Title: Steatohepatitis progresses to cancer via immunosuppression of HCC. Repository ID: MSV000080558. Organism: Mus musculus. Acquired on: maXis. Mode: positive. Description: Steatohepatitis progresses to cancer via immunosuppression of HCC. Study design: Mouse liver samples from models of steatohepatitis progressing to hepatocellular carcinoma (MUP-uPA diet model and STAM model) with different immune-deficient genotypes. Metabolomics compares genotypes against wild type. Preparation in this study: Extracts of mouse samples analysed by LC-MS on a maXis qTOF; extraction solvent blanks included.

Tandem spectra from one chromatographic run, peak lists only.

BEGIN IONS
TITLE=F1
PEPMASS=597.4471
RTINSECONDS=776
597.4510 100
595.4317 6
594.5132 5
561.4947 2
533.4587 5
290.1826 3
191.1051 5
142.9404 2
125.0955 3
121.1057 2
END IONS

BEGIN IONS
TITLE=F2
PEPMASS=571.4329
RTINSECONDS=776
571.4339 100
569.4166 15
554.5109 5
535.4647 3
533.4576 3
282.2819 6
264.2664 3
263.1571 3
200.8967 3
164.9203 3
END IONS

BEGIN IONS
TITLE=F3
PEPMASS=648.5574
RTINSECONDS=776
648.5524 23
646.5064 44
645.5051 100
645.4262 6
629.5294 6
587.5004 5
585.4774 7
279.2300 7
254.9570 14
115.9673 6
END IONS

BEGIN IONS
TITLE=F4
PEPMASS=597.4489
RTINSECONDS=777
597.4503 100
595.4896 2
595.4285 5
594.5111 7
533.4571 3
512.2800 6
318.2142 3
290.1912 4
191.0979 2
142.9388 5
END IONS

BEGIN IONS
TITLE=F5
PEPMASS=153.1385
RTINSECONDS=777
153.1370 100
137.0947 3
END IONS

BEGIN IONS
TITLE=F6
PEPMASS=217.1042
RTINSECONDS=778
217.1416 23
217.1050 100
217.0233 7
216.1461 7
END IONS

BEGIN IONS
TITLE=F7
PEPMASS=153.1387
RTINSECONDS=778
153.1390 100
153.0831 18
152.1161 9
END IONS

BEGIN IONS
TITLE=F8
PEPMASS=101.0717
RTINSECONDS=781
101.0722 100
78.7303 5
END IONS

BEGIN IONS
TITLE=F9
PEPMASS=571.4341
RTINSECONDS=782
571.4336 100
569.4411 7
569.4158 7
568.5562 2
568.4456 2
551.4562 3
442.2015 2
441.1924 3
416.8335 2
284.2863 5
END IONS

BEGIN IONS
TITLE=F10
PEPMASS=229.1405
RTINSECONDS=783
229.1415 100
193.1663 8
173.1004 7
169.0763 8
166.0033 8
163.9656 9
155.9747 12
148.0974 12
138.9854 10
136.0247 10
END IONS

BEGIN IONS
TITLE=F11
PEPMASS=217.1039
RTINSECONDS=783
217.1050 100
198.0941 8
169.9515 19
151.9378 6
147.0942 9
146.0550 8
133.9263 9
112.0851 11
END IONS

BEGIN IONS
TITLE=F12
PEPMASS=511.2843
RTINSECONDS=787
511.2809 27
493.4775 6
492.4744 14
369.3598 4
282.2878 8
264.2703 7
236.2414 7
144.9369 7
143.9477 4
142.9384 100
END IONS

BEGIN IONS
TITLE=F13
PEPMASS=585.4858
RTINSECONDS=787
585.4826 100
583.4659 36
582.3687 15
389.3148 9
317.2657 9
235.1264 15
149.0961 13
133.0989 16
111.1188 11
106.0657 8
END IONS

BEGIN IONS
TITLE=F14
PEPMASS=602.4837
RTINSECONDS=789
602.4857 56
600.4687 25
600.4188 11
599.4602 100
587.5035 15
585.4907 15
555.4509 14
539.4446 9
491.4157 14
251.2023 9
END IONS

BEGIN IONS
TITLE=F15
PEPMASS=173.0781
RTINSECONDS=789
173.0775 100
133.9334 21
86.0962 10
END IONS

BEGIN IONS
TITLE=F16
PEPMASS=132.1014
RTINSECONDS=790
132.1002 100
121.9677 21
111.0193 16
87.0432 5
86.0979 30
END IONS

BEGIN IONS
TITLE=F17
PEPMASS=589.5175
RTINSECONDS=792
589.5113 100
587.4825 50
586.4952 40
568.5113 23
511.2821 29
307.2618 20
159.1182 13
149.1297 12
142.9390 37
135.1153 13
END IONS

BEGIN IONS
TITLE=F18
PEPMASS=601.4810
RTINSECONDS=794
601.4785 75
599.4651 100
599.3786 6
598.4513 44
597.4532 6
585.4968 8
557.4741 6
505.3241 7
277.2189 8
176.1153 8
END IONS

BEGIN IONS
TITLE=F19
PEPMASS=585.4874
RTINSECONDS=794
585.4832 100
583.4669 21
571.5101 6
569.5338 8
569.4980 8
568.5251 13
567.4769 11
521.4401 10
308.2654 5
264.2668 5
END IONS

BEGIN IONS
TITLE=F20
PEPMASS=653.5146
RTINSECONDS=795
653.5110 100
651.5605 6
651.4924 62
650.5745 14
650.4835 18
637.5152 5
605.5101 5
308.2648 8
307.2641 5
263.2429 4
END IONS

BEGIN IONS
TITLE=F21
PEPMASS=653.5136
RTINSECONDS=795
653.5131 100
651.5689 6
651.4904 33
650.5741 8
650.4868 14
637.5139 7
346.2483 11
344.2321 6
308.2622 6
251.2332 5
END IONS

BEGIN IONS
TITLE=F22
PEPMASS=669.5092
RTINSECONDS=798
669.5044 100
667.5356 14
667.4871 24
666.4990 10
358.2426 10
355.9276 11
213.1807 8
213.1603 12
165.0800 8
105.0685 9
END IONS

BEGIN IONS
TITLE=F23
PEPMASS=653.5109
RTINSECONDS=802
653.5150 100
651.4944 44
650.5656 5
650.4745 9
637.5216 7
358.2440 7
349.2686 5
346.2457 14
344.2316 6
330.2513 4
END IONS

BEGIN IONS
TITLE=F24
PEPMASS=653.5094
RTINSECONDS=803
653.5120 100
651.5776 7
651.4962 42
651.4315 5
650.5610 11
650.4822 11
587.4946 4
346.2517 11
342.2101 4
231.1756 4
END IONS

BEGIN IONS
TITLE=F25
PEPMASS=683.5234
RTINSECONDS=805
683.5234 100
681.5103 17
680.5551 5
680.4880 11
680.3976 6
679.5292 4
491.4298 4
471.3749 4
184.0733 5
102.1188 4
END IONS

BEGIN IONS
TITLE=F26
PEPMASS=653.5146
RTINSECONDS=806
653.5128 100
651.6992 7
651.5708 4
651.4952 64
651.4158 4
650.5711 8
650.4823 12
347.2492 4
346.2456 16
344.2316 7
END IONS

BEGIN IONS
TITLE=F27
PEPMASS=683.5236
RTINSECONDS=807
683.5190 100
681.5008 20
680.5795 6
680.5316 12
679.9067 3
649.4819 6
546.4766 5
487.5154 4
405.3922 4
109.1027 5
END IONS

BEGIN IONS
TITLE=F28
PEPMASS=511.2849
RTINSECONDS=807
511.2792 27
508.5439 7
302.3079 10
250.2471 8
185.0385 8
172.1004 6
160.9488 17
144.9345 6
144.0993 7
142.9383 100
END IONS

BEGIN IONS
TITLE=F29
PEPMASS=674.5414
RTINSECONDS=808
674.5428 100
672.5249 41
671.5219 74
671.3660 3
671.1751 3
670.5122 4
627.9109 3
604.5212 3
364.2546 5
307.2637 9
END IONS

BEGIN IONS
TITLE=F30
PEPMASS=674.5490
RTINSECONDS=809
674.5432 100
672.5237 30
672.4140 6
671.5227 85
670.5280 6
364.2527 4
307.2629 9
275.2018 4
263.1580 7
233.1559 4
END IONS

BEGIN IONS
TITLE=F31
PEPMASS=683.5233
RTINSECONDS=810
683.5250 100
681.5329 8
681.2731 4
680.5263 8
649.4780 4
646.4501 5
614.3741 5
595.5357 4
364.3044 4
310.8484 4
END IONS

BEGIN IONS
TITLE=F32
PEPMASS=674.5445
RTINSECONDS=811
674.5424 99
672.6193 5
672.5327 48
671.5195 100
670.5120 8
613.5168 7
347.2555 4
307.2617 10
305.1726 4
207.1366 4
END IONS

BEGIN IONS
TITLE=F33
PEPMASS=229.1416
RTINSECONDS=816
229.1392 100
227.2102 8
202.8946 9
146.9586 10
145.9545 8
141.9835 8
128.9632 8
80.9508 8
END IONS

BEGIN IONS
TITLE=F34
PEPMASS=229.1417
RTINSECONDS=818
229.1399 100
212.2387 9
186.9827 9
171.0794 8
END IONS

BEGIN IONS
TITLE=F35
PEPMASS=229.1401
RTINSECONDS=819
229.1418 100
189.1091 16
186.0740 8
164.9426 6
163.9624 5
147.0632 11
145.9520 10
130.0847 5
129.9708 8
119.9788 7
END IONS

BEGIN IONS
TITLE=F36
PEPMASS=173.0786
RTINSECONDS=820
173.0794 100
171.0972 8
130.0563 11
END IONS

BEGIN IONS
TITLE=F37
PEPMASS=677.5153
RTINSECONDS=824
677.5129 100
675.5455 27
675.5161 21
674.5500 47
673.5377 7
615.5462 5
613.5140 7
370.2451 7
308.2677 8
307.2632 11
END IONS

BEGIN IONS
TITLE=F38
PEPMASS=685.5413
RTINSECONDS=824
685.5388 100
683.6346 4
683.5276 18
683.4686 4
682.6269 3
682.5353 6
664.6530 3
631.4630 5
394.2871 3
282.2766 3
END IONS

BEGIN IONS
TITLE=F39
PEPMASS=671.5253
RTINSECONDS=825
671.5235 100
669.5078 59
669.4245 3
668.5222 4
668.4914 3
632.4646 9
631.4727 7
307.2599 2
119.0893 2
80.9484 2
END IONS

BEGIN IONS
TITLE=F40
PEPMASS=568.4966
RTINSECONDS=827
568.4897 53
566.4534 8
565.5355 8
550.5157 9
345.2836 8
344.2761 36
326.2679 100
282.2819 8
251.2411 8
76.0410 15
END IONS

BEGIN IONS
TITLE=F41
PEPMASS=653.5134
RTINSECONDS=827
653.5135 100
651.4990 24
609.4227 5
348.2623 2
347.2499 2
346.2492 7
344.2368 3
307.2652 3
247.1656 2
233.1516 2
END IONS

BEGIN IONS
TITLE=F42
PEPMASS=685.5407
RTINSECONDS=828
685.5393 100
683.5948 3
683.5355 14
683.4662 3
682.6339 5
545.4213 3
324.1995 4
263.1568 4
101.0712 34
97.0740 3
END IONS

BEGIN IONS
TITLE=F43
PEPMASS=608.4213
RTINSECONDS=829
608.4216 100
606.4532 10
605.5167 9
605.4561 8
589.5284 5
587.5082 5
573.5265 4
565.2623 6
432.3840 4
330.2521 7
END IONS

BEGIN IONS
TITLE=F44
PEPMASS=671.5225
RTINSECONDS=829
671.5251 100
669.5032 82
669.4207 9
669.3353 5
633.4783 4
632.4723 18
631.4698 11
347.2683 4
307.2642 5
82.9457 8
END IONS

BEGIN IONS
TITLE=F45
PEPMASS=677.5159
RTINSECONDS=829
677.5117 100
675.5486 48
675.4907 10
675.4230 5
674.5539 17
673.5245 6
613.5183 7
331.2370 6
307.2641 16
194.1270 5
END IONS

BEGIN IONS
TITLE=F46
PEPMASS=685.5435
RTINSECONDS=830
685.5395 100
683.6326 3
683.5223 11
682.6406 4
682.5435 3
631.4792 5
545.4166 3
341.2569 3
247.0219 3
101.0743 8
END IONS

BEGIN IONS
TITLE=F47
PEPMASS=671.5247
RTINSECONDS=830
671.5242 100
669.5727 4
669.5109 58
669.4236 10
633.4838 6
632.4715 11
631.4698 10
362.2340 4
267.1330 5
163.1465 4
END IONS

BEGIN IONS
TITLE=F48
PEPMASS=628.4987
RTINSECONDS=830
628.4960 81
626.4847 49
625.4857 58
625.3984 24
613.5099 28
561.5052 26
560.5057 100
324.2016 69
307.2660 24
267.1328 34
END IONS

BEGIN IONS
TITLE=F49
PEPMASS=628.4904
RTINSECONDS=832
626.4797 15
625.4646 11
625.3939 9
613.5314 10
561.5065 44
560.5039 100
324.2004 19
268.1395 6
267.1331 6
131.0080 8
END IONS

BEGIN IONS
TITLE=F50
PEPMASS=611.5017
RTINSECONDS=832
611.5043 100
609.4897 46
608.6455 3
608.4351 3
591.5407 5
539.1907 4
526.3669 3
511.4252 5
370.2242 4
263.1663 4
END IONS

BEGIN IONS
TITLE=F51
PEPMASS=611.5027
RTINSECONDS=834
611.5065 100
609.4858 28
609.3448 3
608.5209 6
559.7913 3
511.4178 4
309.2750 2
302.2226 3
263.1629 8
262.9475 3
END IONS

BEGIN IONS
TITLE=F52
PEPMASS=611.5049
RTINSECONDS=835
611.5017 100
609.4849 48
609.3552 7
521.7898 4
511.2879 3
499.4203 7
330.2662 4
308.1472 5
263.1632 7
175.1522 3
END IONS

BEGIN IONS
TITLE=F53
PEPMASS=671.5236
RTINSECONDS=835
671.5240 100
669.5092 60
669.4282 10
668.5607 5
648.1416 4
633.4675 6
632.5101 5
632.4624 9
631.4615 11
613.5278 4
END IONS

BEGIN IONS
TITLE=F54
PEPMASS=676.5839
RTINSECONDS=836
676.5866 100
674.5432 52
673.5376 78
631.5360 14
615.5593 10
615.5207 15
521.4236 10
346.2488 16
307.2684 35
139.1108 12
END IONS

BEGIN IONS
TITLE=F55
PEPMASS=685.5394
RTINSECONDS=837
685.5399 100
683.5253 9
683.4636 4
682.5571 9
682.4780 4
446.3666 3
331.2891 3
291.1494 3
267.1331 3
229.1500 3
END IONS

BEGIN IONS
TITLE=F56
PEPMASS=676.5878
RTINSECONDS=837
676.5926 91
674.5502 37
674.4982 13
673.5366 100
672.5351 11
631.5312 12
615.5349 14
341.2338 8
307.2607 20
275.1713 13
END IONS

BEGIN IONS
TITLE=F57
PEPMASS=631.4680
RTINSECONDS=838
631.4666 100
629.5870 5
629.5162 87
629.4572 12
628.5038 36
325.2029 4
324.2031 21
267.1358 15
175.1479 4
108.0907 4
END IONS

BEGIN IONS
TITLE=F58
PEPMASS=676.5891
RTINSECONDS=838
676.5901 100
674.5464 33
673.5367 84
673.4705 9
672.5128 8
631.4838 6
616.5260 6
383.2787 9
307.2671 25
285.2192 6
END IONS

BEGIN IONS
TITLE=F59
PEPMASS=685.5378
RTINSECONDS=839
685.5391 100
683.5327 15
682.5344 7
682.1326 4
631.4630 4
377.1829 3
360.2397 5
346.2447 4
345.2460 4
305.1205 5
END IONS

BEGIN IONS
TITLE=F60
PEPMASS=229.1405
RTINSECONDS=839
229.1389 100
183.0735 6
172.0948 6
164.9601 8
163.9675 10
145.9544 12
134.9499 9
119.9740 11
90.9767 6
82.0650 8
END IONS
